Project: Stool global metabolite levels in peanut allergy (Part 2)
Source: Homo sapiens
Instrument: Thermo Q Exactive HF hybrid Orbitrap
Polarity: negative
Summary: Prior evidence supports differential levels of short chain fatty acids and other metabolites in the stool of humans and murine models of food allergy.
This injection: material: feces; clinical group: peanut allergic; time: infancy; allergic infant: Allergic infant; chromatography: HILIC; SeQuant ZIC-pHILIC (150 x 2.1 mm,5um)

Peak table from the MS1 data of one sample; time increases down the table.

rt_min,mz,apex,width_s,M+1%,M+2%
9.03,102.0552,4.7e4,23,-,-
9.03,272.1250,4.3e4,17,-,-
9.05,251.0782,6.5e4,14,-,-
9.05,186.0767,5.4e4,26,-,-
9.08,179.0116,7.4e4,10,-,-
9.08,204.0869,5.9e4,16,-,-
9.08,115.0392,5.0e4,21,-,-
9.08,96.9764,4.7e4,21,-,-
9.10,175.0356,3.1e5,12,-,-
9.10,116.0475,2.5e5,7,6,-
9.10,400.1459,2.3e5,13,15,9
9.10,244.0937,6.1e4,40,-,-
9.10,339.1040,5.4e4,13,-,-
9.10,117.0680,5.4e4,15,-,-
9.12,175.0607,1.2e5,17,-,-
9.12,680.2460,8.9e4,30,41,-
9.12,359.2297,6.6e4,25,-,-
9.12,95.9790,6.3e4,27,-,-
9.12,258.1821,5.4e4,24,-,-
9.12,399.1519,4.8e4,19,-,-
9.12,497.1993,4.8e4,17,-,-
9.15,115.0757,1.3e5,16,-,-
9.15,248.0595,1.3e5,12,-,-
9.15,91.0389,6.7e4,33,-,-
9.15,179.0130,5.8e4,15,-,-
9.15,179.0997,5.7e4,19,-,-
9.15,103.9979,5.4e4,27,-,-
9.15,343.1257,5.4e4,18,-,-
9.15,206.0667,5.3e4,16,-,-
9.15,94.9631,4.3e4,21,-,-
9.15,122.9749,4.3e4,28,-,-
9.18,199.0720,8.4e4,18,-,-
9.18,323.0980,8.0e4,18,-,-
9.18,291.0656,7.1e4,15,-,-
9.18,111.0274,4.9e4,8,-,-
9.18,223.0641,4.4e4,12,-,-
9.18,123.9012,4.3e4,18,-,-
9.20,215.1397,2.2e5,15,15,-
9.20,680.7474,6.3e4,27,59,-
9.20,125.0349,5.9e4,36,-,-
